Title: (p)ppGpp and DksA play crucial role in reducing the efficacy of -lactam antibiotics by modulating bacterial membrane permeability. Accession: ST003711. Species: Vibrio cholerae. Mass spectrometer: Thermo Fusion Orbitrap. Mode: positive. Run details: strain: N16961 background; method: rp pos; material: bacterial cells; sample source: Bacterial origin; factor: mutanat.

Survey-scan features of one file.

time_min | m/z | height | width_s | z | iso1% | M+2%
1.05 | 227.0863 | 7.5e3 | 9 | - | - | -
1.05 | 299.0852 | 7.4e3 | 16 | - | - | -
1.05 | 205.1224 | 4.0e3 | 19 | - | - | -
1.08 | 162.9737 | 2.7e4 | 11 | - | - | -
1.08 | 80.0207 | 2.3e4 | 9 | - | - | -
1.08 | 217.1798 | 1.7e4 | 48 | - | - | -
1.08 | 178.9460 | 1.6e4 | 9 | - | - | -
1.08 | 180.9842 | 1.4e4 | 9 | - | - | -
1.08 | 217.1295 | 1.2e4 | 12 | - | - | -
1.08 | 233.1571 | 1.2e4 | 11 | - | - | -
1.08 | 237.0793 | 1.2e4 | 48 | - | - | -
1.08 | 194.9902 | 1.1e4 | 9 | - | - | -
1.08 | 484.2017 | 8.6e3 | 7 | - | - | -
1.08 | 269.1109 | 7.3e3 | 9 | - | - | -
1.08 | 223.9437 | 7.1e3 | 11 | - | - | -
1.11 | 130.9652 | 1.2e4 | 14 | - | - | -
1.11 | 266.0871 | 9.9e3 | 19 | - | - | -
1.11 | 244.0928 | 8.0e3 | 21 | - | - | -
1.11 | 249.0186 | 7.0e3 | 9 | - | - | -
1.11 | 190.9927 | 6.1e3 | 14 | - | - | -
1.14 | 173.1537 | 7.2e3 | 175 | - | - | -
1.14 | 245.0769 | 6.2e3 | 9 | - | - | -
1.14 | 153.0339 | 4.8e3 | 32 | - | - | -
1.14 | 147.0139 | 4.8e3 | 39 | - | - | -
1.14 | 116.1071 | 4.5e3 | 18 | - | - | -
1.14 | 256.1601 | 4.3e3 | 51 | - | - | -
1.14 | 359.3158 | 4.0e3 | 14 | - | - | -
1.14 | 468.0295 | 3.5e3 | 9 | - | - | -
1.17 | 190.0126 | 3.3e4 | 9 | - | - | -
1.17 | 153.0537 | 2.2e4 | 7 | - | - | -
1.17 | 695.1335 | 2.1e4 | 12 | 1 | 34 | -
1.17 | 349.0675 | 1.8e4 | 19 | - | - | -
1.17 | 130.0863 | 1.7e4 | 11 | - | - | -
1.17 | 349.0545 | 1.7e4 | 21 | - | - | -
1.17 | 521.1017 | 1.0e4 | 7 | - | - | -
1.17 | 259.0925 | 9.4e3 | 27 | - | - | -
1.17 | 717.1158 | 6.9e3 | 16 | - | - | -
1.17 | 392.0344 | 6.9e3 | 19 | - | - | -
1.17 | 225.1847 | 5.8e3 | 11 | - | - | -
1.17 | 175.0358 | 5.2e3 | 9 | - | - | -
1.17 | 418.0341 | 5.0e3 | 18 | - | - | -
1.17 | 386.0263 | 4.3e3 | 16 | - | - | -
1.17 | 139.1392 | 4.2e3 | 11 | - | - | -
1.17 | 468.0195 | 4.1e3 | 9 | - | - | -
1.17 | 158.0812 | 4.0e3 | 32 | - | - | -
1.20 | 441.1109 | 2.6e4 | 9 | - | - | -
1.20 | 187.0601 | 1.7e4 | 9 | - | - | -
1.20 | 192.1594 | 1.6e4 | 14 | - | - | -
1.20 | 221.0591 | 9.1e3 | 9 | - | - | -
1.20 | 307.0337 | 7.2e3 | 7 | - | - | -
1.20 | 300.0613 | 4.7e3 | 16 | - | - | -
1.20 | 194.1621 | 3.7e3 | 19 | - | - | -
1.20 | 203.1431 | 3.7e3 | 16 | - | - | -
1.23 | 240.1078 | 3.1e4 | 9 | - | - | -
1.23 | 205.0707 | 3.0e4 | 9 | - | - | -
1.23 | 467.1372 | 2.3e4 | 9 | - | - | -
1.23 | 141.0909 | 1.1e4 | 11 | - | - | -
1.23 | 271.0901 | 1.1e4 | 25 | - | - | -
1.23 | 159.1016 | 6.1e3 | 39 | - | - | -
1.23 | 159.1128 | 4.1e3 | 30 | - | - | -
1.25 | 320.3160 | 2.7e4 | 27 | 1 | 29 | -
1.25 | 306.3003 | 1.6e4 | 28 | - | - | -
1.25 | 125.9863 | 1.6e4 | 18 | - | - | -
1.25 | 172.9770 | 1.1e4 | 27 | - | - | -
1.25 | 159.9692 | 7.6e3 | 50 | - | - | -
1.25 | 278.2328 | 7.5e3 | 19 | - | - | -
1.25 | 143.9969 | 7.4e3 | 21 | - | - | -
1.25 | 155.0703 | 5.6e3 | 27 | - | - | -
1.25 | 158.0029 | 5.1e3 | 25 | - | - | -
1.25 | 191.1795 | 4.6e3 | 60 | - | - | -
1.25 | 103.0391 | 4.4e3 | 23 | - | - | -
1.25 | 504.0617 | 4.3e3 | 7 | - | - | -
1.25 | 428.3816 | 3.3e3 | 18 | - | - | -
1.28 | 130.9652 | 1.5e4 | 18 | - | - | -
1.28 | 198.0373 | 1.4e4 | 12 | - | - | -
1.28 | 176.0554 | 1.4e4 | 12 | - | - | -
1.28 | 174.9914 | 1.0e4 | 7 | - | - | -
1.28 | 193.0287 | 7.6e3 | 18 | - | - | -
1.28 | 421.3223 | 6.1e3 | 172 | - | - | -
1.28 | 130.1591 | 5.9e3 | 73 | - | - | -
1.28 | 174.1278 | 4.9e3 | 51 | - | - | -
1.28 | 255.1956 | 4.3e3 | 89 | - | - | -
1.28 | 95.0605 | 4.0e3 | 18 | - | - | -
1.28 | 236.2090 | 3.7e3 | 27 | - | - | -
1.31 | 286.0898 | 2.3e4 | 12 | - | - | -
1.31 | 299.2946 | 1.1e4 | 181 | - | - | -
1.31 | 432.0231 | 5.5e3 | 12 | - | - | -
1.31 | 179.1066 | 4.5e3 | 30 | - | - | -
1.31 | 412.0419 | 4.4e3 | 16 | - | - | -
1.31 | 297.2791 | 4.2e3 | 14 | - | - | -
1.34 | 217.0819 | 2.8e4 | 14 | - | - | -
1.34 | 246.0972 | 8.3e3 | 11 | - | - | -
1.34 | 177.1274 | 4.2e3 | 18 | - | - | -
1.34 | 158.0449 | 3.6e3 | 14 | - | - | -
1.37 | 133.0319 | 2.5e4 | 9 | - | - | -
1.37 | 330.0731 | 1.3e4 | 12 | - | - | -
1.37 | 680.1100 | 1.2e4 | 21 | - | - | -
1.37 | 183.1015 | 9.0e3 | 14 | - | - | -
1.37 | 264.1079 | 7.4e3 | 11 | - | - | -
1.37 | 276.1078 | 7.3e3 | 12 | - | - | -
1.37 | 148.0427 | 5.2e3 | 7 | - | - | -
1.37 | 376.2597 | 5.1e3 | 11 | - | - | -
1.37 | 225.1842 | 5.1e3 | 23 | - | - | -
1.37 | 117.0547 | 4.9e3 | 41 | - | - | -
1.37 | 117.1024 | 4.0e3 | 19 | - | - | -
1.37 | 113.9638 | 3.8e3 | 18 | - | - | -
1.37 | 225.1486 | 3.4e3 | 27 | - | - | -
1.40 | 168.0655 | 1.1e4 | 12 | - | - | -
1.40 | 104.0530 | 1.0e4 | 9 | - | - | -
1.40 | 172.1414 | 4.0e3 | 28 | - | - | -
1.40 | 174.0761 | 3.4e3 | 14 | - | - | -
1.43 | 131.0340 | 2.6e4 | 12 | - | - | -
1.43 | 141.0910 | 9.9e3 | 9 | - | - | -
1.43 | 232.9969 | 9.8e3 | 9 | - | - | -
1.43 | 207.0798 | 8.7e3 | 9 | - | - | -
1.43 | 234.0973 | 8.0e3 | 60 | - | - | -
1.43 | 236.0766 | 6.0e3 | 9 | - | - | -
1.43 | 181.0711 | 4.7e3 | 18 | - | - | -
1.43 | 128.1071 | 4.3e3 | 18 | - | - | -
1.43 | 173.0805 | 4.3e3 | 18 | - | - | -
1.46 | 124.0524 | 1.7e4 | 7 | - | - | -
1.46 | 85.0286 | 1.0e4 | 27 | - | - | -
1.46 | 193.0084 | 5.1e3 | 7 | - | - | -
1.46 | 101.0235 | 4.9e3 | 16 | - | - | -
1.46 | 240.1651 | 4.6e3 | 18 | - | - | -
1.46 | 83.0493 | 4.6e3 | 39 | - | - | -
1.46 | 278.1833 | 4.6e3 | 21 | - | - | -
1.46 | 189.0006 | 4.2e3 | 12 | - | - | -
1.46 | 163.0390 | 3.7e3 | 16 | - | - | -
1.46 | 179.1794 | 3.4e3 | 14 | - | - | -
1.49 | 386.0474 | 1.1e4 | 12 | - | - | -
1.49 | 193.1216 | 6.0e3 | 37 | - | - | -
1.49 | 187.0965 | 4.1e3 | 32 | - | - | -
1.49 | 184.0581 | 3.5e3 | 16 | - | - | -
1.52 | 159.1380 | 1.4e4 | 161 | - | - | -
1.52 | 237.1849 | 4.7e3 | 46 | - | - | -
1.52 | 464.1308 | 4.4e3 | 12 | - | - | -
1.52 | 203.1067 | 4.4e3 | 50 | - | - | -
1.55 | 163.1482 | 6.5e3 | 367 | - | - | -
1.55 | 469.0990 | 4.6e3 | 37 | - | - | -
1.55 | 100.0394 | 4.1e3 | 39 | - | - | -
1.55 | 195.9665 | 3.7e3 | 9 | - | - | -
1.58 | 187.0601 | 1.3e4 | 11 | - | - | -
1.58 | 307.0337 | 8.3e3 | 7 | - | - | -
1.58 | 261.0371 | 7.2e3 | 7 | - | - | -
1.58 | 330.9909 | 5.7e3 | 12 | - | - | -
1.58 | 179.1062 | 5.1e3 | 28 | - | - | -
1.58 | 286.2823 | 4.3e3 | 11 | - | - | -
1.58 | 141.0659 | 3.6e3 | 41 | - | - | -
1.61 | 205.0707 | 2.5e4 | 11 | - | - | -
1.61 | 240.1078 | 1.8e4 | 11 | - | - | -
1.61 | 175.0237 | 1.6e4 | 12 | - | - | -
1.61 | 292.9591 | 5.2e3 | 9 | - | - | -
1.61 | 178.9638 | 5.1e3 | 55 | - | - | -
1.61 | 520.1393 | 4.9e3 | 30 | - | - | -
1.61 | 142.1309 | 3.7e3 | 14 | - | - | -
1.61 | 131.9505 | 3.6e3 | 11 | - | - | -
1.61 | 312.9804 | 3.3e3 | 11 | - | - | -
1.61 | 617.1975 | 3.0e3 | 9 | - | - | -
1.64 | 129.0183 | 3.1e4 | 12 | - | - | -
1.64 | 277.1799 | 2.2e4 | 381 | - | - | -
1.64 | 205.1183 | 1.9e4 | 14 | - | - | -
1.64 | 147.0289 | 1.7e4 | 12 | - | - | -
1.64 | 193.0343 | 1.2e4 | 12 | - | - | -
1.64 | 437.0903 | 1.1e4 | 7 | - | - | -
1.64 | 139.0027 | 9.1e3 | 11 | - | - | -
1.64 | 407.0433 | 8.5e3 | 9 | - | - | -
1.64 | 429.0254 | 8.5e3 | 9 | - | - | -
1.64 | 409.0196 | 8.3e3 | 9 | - | - | -
1.64 | 157.0132 | 8.0e3 | 14 | - | - | -
1.64 | 359.3156 | 4.5e3 | 23 | - | - | -
1.64 | 423.0084 | 4.1e3 | 9 | - | - | -
1.64 | 217.1678 | 4.0e3 | 18 | - | - | -
1.64 | 248.9918 | 3.7e3 | 9 | - | - | -
1.67 | 276.9868 | 2.3e4 | 14 | - | - | -
1.67 | 381.1019 | 1.6e4 | 7 | - | - | -
1.67 | 236.9982 | 1.5e4 | 12 | - | - | -
1.67 | 130.9652 | 1.5e4 | 7 | - | - | -
1.67 | 262.9979 | 1.2e4 | 14 | - | - | -
1.67 | 291.9513 | 1.0e4 | 14 | - | - | -
1.67 | 261.0092 | 8.1e3 | 9 | - | - | -
1.67 | 230.9902 | 7.3e3 | 11 | - | - | -
1.67 | 307.1905 | 5.7e3 | 188 | - | - | -
1.67 | 142.1672 | 4.2e3 | 34 | - | - | -
1.67 | 689.1220 | 4.0e3 | 30 | - | - | -
1.67 | 217.1588 | 3.6e3 | 12 | - | - | -
1.70 | 138.0429 | 1.2e4 | 9 | - | - | -
1.70 | 100.0839 | 7.4e3 | 190 | - | - | -
1.70 | 149.0962 | 7.1e3 | 239 | - | - | -
1.70 | 419.2631 | 6.0e3 | 7 | - | - | -
1.70 | 247.1289 | 5.2e3 | 11 | - | - | -
1.70 | 197.1172 | 4.0e3 | 9 | - | - | -
1.70 | 197.1157 | 3.4e3 | 14 | - | - | -
1.70 | 106.0042 | 3.3e3 | 12 | - | - | -
1.73 | 175.0017 | 2.0e4 | 12 | - | - | -
1.73 | 433.2787 | 9.8e3 | 7 | - | - | -
1.73 | 183.1014 | 8.5e3 | 12 | - | - | -
1.73 | 224.0779 | 7.8e3 | 16 | - | - | -
1.73 | 115.0389 | 6.6e3 | 11 | - | - | -
1.73 | 375.1015 | 4.3e3 | 21 | - | - | -
1.73 | 187.1693 | 4.2e3 | 53 | - | - | -
1.73 | 182.1036 | 4.0e3 | 9 | - | - | -
1.73 | 143.0340 | 3.5e3 | 12 | - | - | -
1.76 | 275.1350 | 2.6e4 | 18 | - | - | -
1.76 | 141.0910 | 1.1e4 | 21 | - | - | -
1.76 | 229.1547 | 6.5e3 | 16 | - | - | -
1.76 | 383.1678 | 5.1e3 | 25 | - | - | -
1.76 | 226.1591 | 4.1e3 | 39 | - | - | -
1.76 | 96.0890 | 4.0e3 | 14 | - | - | -
1.79 | 180.0880 | 1.6e4 | 14 | - | - | -
1.79 | 129.0523 | 1.4e4 | 9 | - | - | -
1.79 | 163.0615 | 1.0e4 | 18 | - | - | -
1.79 | 86.0602 | 5.5e3 | 122 | - | - | -
1.79 | 81.0449 | 5.2e3 | 30 | - | - | -
1.79 | 237.1845 | 4.9e3 | 19 | - | - | -
1.79 | 136.0758 | 4.6e3 | 18 | - | - | -
1.79 | 177.0071 | 3.5e3 | 35 | - | - | -
1.82 | 115.1119 | 2.4e4 | 186 | - | - | -
1.82 | 271.2632 | 2.0e4 | 181 | - | - | -
1.82 | 157.1587 | 1.8e4 | 198 | - | - | -
1.82 | 151.0754 | 1.4e4 | 129 | - | - | -
1.82 | 133.1012 | 1.3e4 | 135 | - | - | -
1.82 | 213.2213 | 8.7e3 | 182 | - | - | -
1.82 | 146.9376 | 7.7e3 | 85 | - | - | -
1.82 | 91.0391 | 7.6e3 | 74 | - | - | -
1.82 | 225.0429 | 7.6e3 | 62 | - | - | -
1.82 | 75.0806 | 7.6e3 | 101 | - | - | -
1.82 | 193.1221 | 6.3e3 | 28 | - | - | -
1.82 | 344.0912 | 5.5e3 | 19 | - | - | -
1.82 | 207.2108 | 4.6e3 | 27 | - | - | -
1.82 | 376.2595 | 4.2e3 | 21 | - | - | -
1.82 | 146.9740 | 3.9e3 | 35 | - | - | -
1.82 | 70.0653 | 3.9e3 | 14 | - | - | -
1.82 | 143.0816 | 3.8e3 | 16 | - | - | -
1.82 | 105.9349 | 3.3e3 | 14 | - | - | -
1.84 | 152.0319 | 2.7e4 | 11 | - | - | -
1.84 | 299.0793 | 1.6e4 | 170 | - | - | -
1.84 | 201.1849 | 5.0e3 | 191 | - | - | -
1.84 | 189.0006 | 4.2e3 | 19 | - | - | -
1.84 | 250.2014 | 3.3e3 | 14 | - | - | -
1.87 | 82.0734 | 1.3e4 | 394 | - | - | -
1.87 | 162.0584 | 1.1e4 | 9 | - | - | -
1.87 | 93.0700 | 8.6e3 | 227 | - | - | -
1.87 | 76.0395 | 6.7e3 | 136 | - | - | -
1.87 | 196.1777 | 3.9e3 | 12 | - | - | -
1.87 | 121.0166 | 3.9e3 | 21 | - | - | -
1.87 | 179.1795 | 3.8e3 | 41 | - | - | -
1.90 | 285.2789 | 1.7e4 | 147 | - | - | -
1.90 | 290.1347 | 1.6e4 | 12 | - | - | -
1.90 | 119.0856 | 1.4e4 | 211 | - | - | -
1.90 | 171.1744 | 1.1e4 | 149 | - | - | -
1.90 | 184.0581 | 9.3e3 | 18 | - | - | -
1.90 | 166.0724 | 7.4e3 | 9 | - | - | -
1.90 | 373.0807 | 5.7e3 | 168 | - | - | -
1.90 | 205.1224 | 5.5e3 | 14 | - | - | -
1.90 | 215.2006 | 5.2e3 | 174 | - | - | -
1.90 | 282.2793 | 5.2e3 | 89 | - | - | -
1.90 | 442.3011 | 4.9e3 | 18 | - | - | -
1.90 | 234.9518 | 4.5e3 | 18 | - | - | -
1.90 | 152.0166 | 4.4e3 | 14 | - | - | -
1.90 | 251.2007 | 4.2e3 | 12 | - | - | -
1.90 | 141.0547 | 4.1e3 | 39 | - | - | -
1.90 | 272.2302 | 3.1e3 | 18 | - | - | -
1.93 | 167.0555 | 1.3e4 | 145 | - | - | -
1.93 | 233.1132 | 9.5e3 | 12 | - | - | -
1.93 | 159.1016 | 6.6e3 | 76 | - | - | -
1.93 | 161.1172 | 4.0e3 | 11 | - | - | -
1.93 | 256.1601 | 3.8e3 | 11 | - | - | -
1.96 | 248.9674 | 7.6e3 | 14 | - | - | -
1.96 | 281.2476 | 6.6e3 | 260 | - | - | -
1.96 | 225.1851 | 6.6e3 | 395 | - | - | -
1.96 | 253.2527 | 6.5e3 | 250 | - | - | -
1.96 | 430.0885 | 6.1e3 | 44 | - | - | -
1.96 | 225.1962 | 5.6e3 | 90 | - | - | -
1.96 | 142.1308 | 4.0e3 | 11 | - | - | -
1.99 | 266.0425 | 2.5e4 | 9 | - | - | -
1.99 | 134.9870 | 1.4e4 | 117 | - | - | -
1.99 | 141.0910 | 1.3e4 | 28 | - | - | -
1.99 | 185.1900 | 1.3e4 | 143 | - | - | -
1.99 | 184.9693 | 7.9e3 | 69 | - | - | -
1.99 | 176.9845 | 3.9e3 | 27 | - | - | -
2.02 | 149.9611 | 3.3e4 | 156 | - | - | -
2.02 | 120.9809 | 2.4e4 | 152 | - | - | -
2.02 | 177.9560 | 2.3e4 | 143 | - | - | -
2.02 | 270.0139 | 1.5e4 | 9 | - | - | -
2.02 | 200.1757 | 1.0e4 | 14 | - | - | -
2.02 | 223.1603 | 6.3e3 | 83 | - | - | -
2.02 | 107.9670 | 4.6e3 | 14 | - | - | -
2.02 | 88.0395 | 4.0e3 | 32 | - | - | -
2.02 | 435.2956 | 3.6e3 | 9 | - | - | -
2.05 | 139.0503 | 1.3e4 | 12 | - | - | -
2.05 | 265.2527 | 6.7e3 | 211 | - | - | -
2.05 | 449.1218 | 6.2e3 | 28 | - | - | -
2.05 | 159.0653 | 4.6e3 | 48 | - | - | -
2.05 | 203.1431 | 4.1e3 | 12 | - | - | -
2.05 | 362.1387 | 4.0e3 | 23 | - | - | -
2.05 | 301.0586 | 3.9e3 | 32 | - | - | -
2.05 | 151.0088 | 3.8e3 | 18 | - | - | -
2.05 | 465.1278 | 3.4e3 | 18 | - | - | -
2.08 | 278.5726 | 1.9e4 | 27 | - | - | -
2.08 | 163.0182 | 8.9e3 | 182 | - | - | -
2.08 | 71.0493 | 8.1e3 | 193 | - | - | -
2.08 | 225.0430 | 7.6e3 | 90 | - | - | -
2.08 | 394.3470 | 5.0e3 | 55 | - | - | -
2.08 | 354.0576 | 5.0e3 | 12 | - | - | -
2.08 | 302.1720 | 4.9e3 | 27 | - | - | -
2.08 | 173.0809 | 4.5e3 | 30 | - | - | -
2.08 | 252.1887 | 3.8e3 | 16 | - | - | -
2.11 | 235.1693 | 1.9e4 | 305 | - | - | -
2.11 | 227.2370 | 1.0e4 | 198 | - | - | -
2.11 | 151.1482 | 8.2e3 | 209 | - | - | -
2.11 | 190.0710 | 7.2e3 | 9 | - | - | -
2.11 | 74.0683 | 6.9e3 | 163 | - | - | -
2.11 | 369.3517 | 6.6e3 | 159 | - | - | -
2.11 | 300.0613 | 5.9e3 | 135 | - | - | -
2.11 | 151.9746 | 4.9e3 | 14 | - | - | -
2.11 | 117.0547 | 4.2e3 | 18 | - | - | -
2.11 | 146.9740 | 3.8e3 | 11 | - | - | -
2.14 | 165.1387 | 6.5e3 | 92 | - | - | -
2.14 | 285.2425 | 3.9e3 | 50 | - | - | -
2.14 | 72.0890 | 3.7e3 | 21 | - | - | -
2.14 | 177.1274 | 3.4e3 | 27 | - | - | -
2.17 | 311.0554 | 1.7e4 | 7 | - | - | -
2.17 | 290.9799 | 1.6e4 | 7 | - | - | -
2.17 | 207.0080 | 1.5e4 | 9 | - | - | -
2.17 | 174.9914 | 1.4e4 | 11 | - | - | -
2.17 | 259.1038 | 1.3e4 | 12 | - | - | -
2.17 | 203.0855 | 1.3e4 | 16 | - | - | -
2.17 | 297.0397 | 1.3e4 | 7 | - | - | -
2.17 | 220.9969 | 1.0e4 | 11 | - | - | -
2.17 | 163.1118 | 9.2e3 | 186 | - | - | -
2.17 | 149.0449 | 8.5e3 | 136 | - | - | -
2.17 | 281.0245 | 8.3e3 | 7 | - | - | -
2.17 | 137.0598 | 7.3e3 | 96 | - | - | -
2.17 | 373.1899 | 7.3e3 | 7 | - | - | -
2.17 | 303.0065 | 6.0e3 | 7 | - | - | -
2.17 | 208.9299 | 5.7e3 | 7 | - | - | -
2.17 | 193.0020 | 4.4e3 | 7 | - | - | -
2.17 | 175.1114 | 4.2e3 | 16 | - | - | -
2.17 | 267.1957 | 3.4e3 | 48 | - | - | -
2.17 | 286.2822 | 3.0e3 | 21 | - | - | -
2.20 | 393.0342 | 2.5e4 | 7 | - | - | -
2.20 | 218.9587 | 2.0e4 | 9 | - | - | -
2.20 | 115.0391 | 2.0e4 | 11 | - | - | -
2.20 | 429.0889 | 1.7e4 | 413 | - | - | -
2.20 | 162.9978 | 1.7e4 | 7 | - | - | -
2.20 | 279.0292 | 1.7e4 | 7 | - | - | -
2.20 | 259.0299 | 1.6e4 | 7 | - | - | -
2.20 | 187.0087 | 1.4e4 | 9 | - | - | -
2.20 | 249.9770 | 1.3e4 | 7 | - | - | -
2.20 | 221.0236 | 1.0e4 | 9 | - | - | -
2.20 | 188.1156 | 1.0e4 | 14 | - | - | -
2.20 | 296.9894 | 9.4e3 | 7 | - | - | -
2.20 | 374.1034 | 9.3e3 | 32 | - | - | -
2.20 | 183.1015 | 9.1e3 | 30 | - | - | -
2.20 | 171.1016 | 8.9e3 | 41 | - | - | -
2.20 | 256.9904 | 7.1e3 | 11 | - | - | -
2.20 | 235.9615 | 6.3e3 | 7 | - | - | -
2.20 | 83.0493 | 5.5e3 | 19 | - | - | -
2.20 | 431.0860 | 5.1e3 | 51 | - | - | -
2.20 | 520.1392 | 5.0e3 | 28 | - | - | -
2.20 | 228.0300 | 4.6e3 | 11 | - | - | -
2.20 | 270.2509 | 4.5e3 | 21 | - | - | -
2.20 | 70.0653 | 4.5e3 | 19 | - | - | -
2.20 | 226.1590 | 3.3e3 | 18 | - | - | -
2.20 | 113.1326 | 3.0e3 | 21 | - | - | -
2.23 | 264.1078 | 1.4e4 | 12 | - | - | -
2.23 | 223.1603 | 6.7e3 | 19 | - | - | -
2.23 | 129.0659 | 5.2e3 | 147 | - | - | -
2.23 | 191.1795 | 5.0e3 | 48 | - | - | -
2.23 | 207.2108 | 4.8e3 | 48 | - | - | -
2.23 | 179.1066 | 4.6e3 | 30 | - | - | -
2.23 | 174.1278 | 4.6e3 | 14 | - | - | -
2.23 | 241.2527 | 4.3e3 | 78 | - | - | -
2.23 | 155.1340 | 4.3e3 | 32 | - | - | -
2.23 | 173.0787 | 3.7e3 | 44 | - | - | -
2.26 | 171.1492 | 2.9e4 | 14 | - | - | -
2.26 | 373.1048 | 2.6e4 | 195 | - | - | -
2.26 | 246.0972 | 1.1e4 | 12 | - | - | -
2.26 | 86.1047 | 6.3e3 | 213 | - | - | -
2.26 | 102.0632 | 4.4e3 | 16 | - | - | -
2.29 | 464.1434 | 1.0e4 | 342 | - | - | -
2.29 | 237.1843 | 5.8e3 | 14 | - | - | -
2.29 | 278.1833 | 4.8e3 | 66 | - | - | -
2.29 | 100.1122 | 4.2e3 | 32 | - | - | -
2.29 | 189.1122 | 4.0e3 | 12 | - | - | -
2.29 | 265.2164 | 3.4e3 | 9 | - | - | -
2.32 | 90.9478 | 9.5e3 | 124 | - | - | -
2.32 | 256.1601 | 5.1e3 | 28 | - | - | -
2.35 | 143.1431 | 2.1e4 | 200 | - | - | -
2.35 | 167.1067 | 1.4e4 | 156 | - | - | -
2.35 | 281.0512 | 1.1e4 | 126 | - | - | -
2.35 | 302.1721 | 4.7e3 | 37 | - | - | -
2.35 | 227.1643 | 4.2e3 | 62 | - | - | -
2.35 | 237.1835 | 4.1e3 | 37 | - | - | -
2.35 | 245.9490 | 3.9e3 | 30 | - | - | -
2.35 | 153.0542 | 3.9e3 | 11 | - | - | -
2.35 | 112.0758 | 3.1e3 | 11 | - | - | -
2.38 | 130.9653 | 1.8e4 | 41 | - | - | -
2.38 | 129.0546 | 6.7e3 | 48 | - | - | -
